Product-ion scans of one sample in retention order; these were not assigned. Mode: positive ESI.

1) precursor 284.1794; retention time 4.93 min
#m/z, Abund
186.0542, 100.00
175.0621, 51.46
146.0576, 32.47
200.0679, 26.93
188.0690, 13.76
172.0813, 10.70
187.0588, 10.22
184.0777, 8.69
202.0864, 8.12
159.0664, 7.54
174.0558, 5.92
158.0580, 5.25
212.1040, 4.20
118.0635, 4.01
147.0732, 3.73
198.0844, 3.63
201.0774, 3.53
173.0837, 3.44
216.0961, 3.44
199.0602, 3.25
189.0836, 3.15
144.0757, 2.96

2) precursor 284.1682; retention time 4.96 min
#m/z, Abund
186.0544, 100.00
175.0607, 32.40
188.0688, 16.42
146.0599, 16.31
174.0538, 12.94
200.0709, 12.60
199.0591, 9.22
202.0879, 9.00
214.0945, 6.07
185.0833, 5.85
147.0640, 5.40
176.0845, 5.40
162.0505, 4.72
198.0957, 4.28
144.0791, 4.16
228.1022, 4.05
172.0686, 3.94
201.0770, 3.94
132.0471, 3.71
197.0766, 3.71
79.0505, 3.49
203.0993, 3.49

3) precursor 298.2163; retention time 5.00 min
#m/z, Abund
298.2138, 100.00
172.0741, 34.57
159.0668, 30.18
185.0829, 22.60
184.0756, 20.52
146.0622, 14.47
198.0890, 11.85
173.0804, 8.40
160.0775, 6.06
175.0625, 6.06
296.2099, 4.96
147.0673, 4.82
211.1069, 4.41
196.0708, 4.27
263.9759, 4.27
176.0844, 4.13
252.0892, 3.99
214.1182, 3.86
259.1924, 3.86
269.1689, 3.72
158.0642, 3.58
183.0626, 3.58

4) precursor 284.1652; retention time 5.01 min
#m/z, Abund
186.0534, 100.00
175.0605, 25.51
174.0538, 12.84
200.0674, 9.91
146.0557, 8.64
188.0714, 8.64
187.0545, 7.92
158.0565, 7.84
198.0868, 6.58
201.0814, 6.26
202.0865, 5.63
189.0752, 5.15
184.0756, 4.20
176.0703, 3.64
199.0590, 3.64
130.0656, 3.33
136.9811, 3.25
148.0661, 3.09
185.0832, 3.01
145.0874, 2.77
213.0655, 2.46
171.0628, 2.38

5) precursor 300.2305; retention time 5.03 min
#m/z, Abund
300.2306, 100.00
298.2155, 64.16
159.0674, 26.76
184.0739, 21.55
172.0753, 15.77
185.0808, 12.40
186.0892, 7.32
160.0721, 7.25
173.0764, 4.44
200.1035, 2.82
168.0765, 2.68
131.0634, 2.61
158.0561, 2.32
130.0694, 2.11
117.9666, 1.83
181.0843, 1.83
170.0638, 1.76
229.1470, 1.76
284.2018, 1.76
169.0843, 1.62
198.0979, 1.34
297.1989, 1.34

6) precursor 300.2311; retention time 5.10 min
#m/z, Abund
300.2327, 100.00
298.2155, 55.52
159.0670, 35.94
172.0743, 18.12
184.0735, 18.12
185.0821, 11.83
173.0776, 10.27
145.0469, 4.05
168.0765, 4.05
186.0813, 3.86
160.0760, 2.84
186.2137, 2.66
214.1100, 2.48
132.0795, 2.17
128.9267, 1.99
158.0560, 1.87
215.1265, 1.75
284.1587, 1.63
188.0724, 1.45
228.0867, 1.45
187.0988, 1.39
161.0793, 1.27

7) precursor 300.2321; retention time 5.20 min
#m/z, Abund
300.2327, 100.00
298.2168, 49.49
159.0661, 35.33
184.0747, 33.54
172.0745, 26.05
185.0818, 14.58
186.0894, 7.11
160.0701, 5.02
173.0828, 3.59
168.0789, 3.29
198.0943, 2.85
187.0948, 2.73
214.1222, 1.40
176.0676, 1.35
145.0490, 1.30
200.1081, 1.27
297.8478, 0.99
158.0640, 0.94
169.0761, 0.94
201.7843, 0.92
174.0772, 0.89
242.1521, 0.89

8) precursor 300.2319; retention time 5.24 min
#m/z, Abund
300.2299, 100.00
298.2160, 29.71
172.0751, 19.30
159.0665, 14.81
184.0752, 13.02
185.0843, 10.13
173.0792, 7.10
160.0695, 6.69
168.0779, 3.97
186.0885, 3.97
146.0641, 3.91
228.1297, 2.31
130.0646, 2.19
198.0979, 1.66
183.0626, 1.60
214.1182, 1.60
199.0583, 1.42
275.0781, 1.42
152.0403, 1.36
177.0415, 1.24
270.2681, 1.24

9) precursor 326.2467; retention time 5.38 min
#m/z, Abund
326.2434, 100.00
172.0753, 43.36
324.2301, 39.89
159.0636, 12.50
160.0772, 10.52
184.0787, 7.74
185.0821, 7.54
190.0286, 7.14
183.0695, 6.15
186.0876, 5.55
173.0789, 5.36
146.0221, 5.16
95.0673, 4.66
145.0490, 4.66
201.1237, 4.46
202.1012, 3.97
198.0960, 3.87
214.1181, 3.87
168.0747, 3.77
161.0674, 3.67
196.0794, 3.47
224.0998, 3.37

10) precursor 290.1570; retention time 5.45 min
#m/z, Abund
288.1949, 100.00
175.0595, 25.56
189.0705, 13.92
245.1164, 13.35
281.1264, 13.35
199.1041, 10.51
241.0700, 10.51
259.1207, 10.23
176.0591, 9.94
187.0949, 9.94
274.1804, 9.09
227.1127, 7.10
159.0836, 6.54
158.0562, 5.97
161.0756, 5.40

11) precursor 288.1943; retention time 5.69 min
#m/z, Abund
288.1917, 100.00
286.1782, 29.08
186.0587, 17.49
188.0673, 16.74
175.0613, 12.55
174.0605, 7.60
146.0599, 7.23
178.0609, 7.03
159.0418, 6.27
202.0743, 6.08
148.0352, 5.70
161.0352, 5.51
120.0807, 5.32
200.1019, 5.32
162.0560, 5.13
172.0732, 5.13
132.0945, 4.75
190.0798, 4.75
259.1722, 4.56
158.0563, 4.37
216.1003, 4.37
173.1283, 4.18

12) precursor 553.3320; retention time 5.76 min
#m/z, Abund
553.3325, 100.00
357.1900, 73.83
407.2782, 60.35
408.2760, 24.13
211.1268, 21.56
409.2900, 17.53
409.1752, 12.65
319.1272, 11.49
210.0896, 10.35
268.1661, 10.06
358.1894, 9.48
123.0110, 9.20
244.1378, 8.62
313.1094, 8.62
310.2206, 8.33
332.1355, 8.33
386.2162, 8.04
201.0155, 7.76
227.0871, 7.76
410.1898, 7.76
424.2112, 7.76
161.0110, 7.18

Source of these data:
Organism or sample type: Pseudomonas aeruginosa
Mass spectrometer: microTOF LC
Extract: ethyl acetate/methanol
Strain: PA14
Genotype: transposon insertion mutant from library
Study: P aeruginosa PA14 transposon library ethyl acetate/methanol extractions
